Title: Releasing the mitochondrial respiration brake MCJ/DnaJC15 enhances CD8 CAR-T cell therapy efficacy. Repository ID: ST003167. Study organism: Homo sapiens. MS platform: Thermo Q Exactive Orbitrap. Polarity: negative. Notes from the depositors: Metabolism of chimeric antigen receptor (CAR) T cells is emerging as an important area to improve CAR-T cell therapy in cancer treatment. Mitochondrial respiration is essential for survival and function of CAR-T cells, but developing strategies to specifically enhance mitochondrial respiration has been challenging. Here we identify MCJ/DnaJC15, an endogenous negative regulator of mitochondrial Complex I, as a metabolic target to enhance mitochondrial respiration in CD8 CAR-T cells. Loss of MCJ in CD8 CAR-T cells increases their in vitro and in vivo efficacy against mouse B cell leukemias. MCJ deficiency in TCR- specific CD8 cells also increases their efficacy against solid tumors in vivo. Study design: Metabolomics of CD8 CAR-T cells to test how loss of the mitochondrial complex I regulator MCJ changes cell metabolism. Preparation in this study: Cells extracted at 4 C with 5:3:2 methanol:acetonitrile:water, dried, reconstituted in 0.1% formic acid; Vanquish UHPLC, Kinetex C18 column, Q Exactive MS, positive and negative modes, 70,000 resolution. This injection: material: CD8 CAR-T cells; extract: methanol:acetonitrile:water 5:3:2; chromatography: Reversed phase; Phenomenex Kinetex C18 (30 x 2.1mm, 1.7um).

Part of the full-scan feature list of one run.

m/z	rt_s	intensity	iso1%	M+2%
330.801	13	2.2e5	-	-
328.804	13	1.7e5	-	-
272.843	13	1.4e5	-	-
472.742	13	1.4e5	-	-
388.760	13	1.1e5	-	-
470.745	13	1.1e5	-	-
332.798	13	1.0e5	-	-
552.682	13	9.0e4	-	-
530.700	13	7.5e4	-	-
390.757	13	7.3e4	-	-
386.763	13	7.1e4	-	-
554.679	13	7.0e4	-	-
474.739	13	6.7e4	-	-
494.724	13	6.4e4	-	-
434.768	13	5.1e4	-	-
318.851	13	4.9e4	-	-
436.765	13	4.8e4	-	-
268.801	14	1.5e6	-	-
270.798	14	1.0e6	-	-
266.804	14	9.9e5	-	-
150.886	14	6.1e5	-	-
236.866	14	4.8e5	-	-
294.824	14	4.3e5	-	-
292.827	14	4.3e5	-	-
352.783	14	4.0e5	-	-
272.795	14	3.0e5	-	-
350.786	14	2.9e5	-	-
410.742	14	2.5e5	-	-
326.760	14	2.2e5	-	-
468.701	14	2.2e5	-	-
354.780	14	2.1e5	-	-
328.757	14	2.0e5	-	-
470.697	14	1.9e5	-	-
408.745	14	1.5e5	-	-
444.674	14	1.5e5	-	-
412.739	14	1.4e5	-	-
502.633	14	1.3e5	-	-
528.656	14	1.3e5	-	-
324.762	14	1.2e5	-	-
442.677	14	1.2e5	-	-
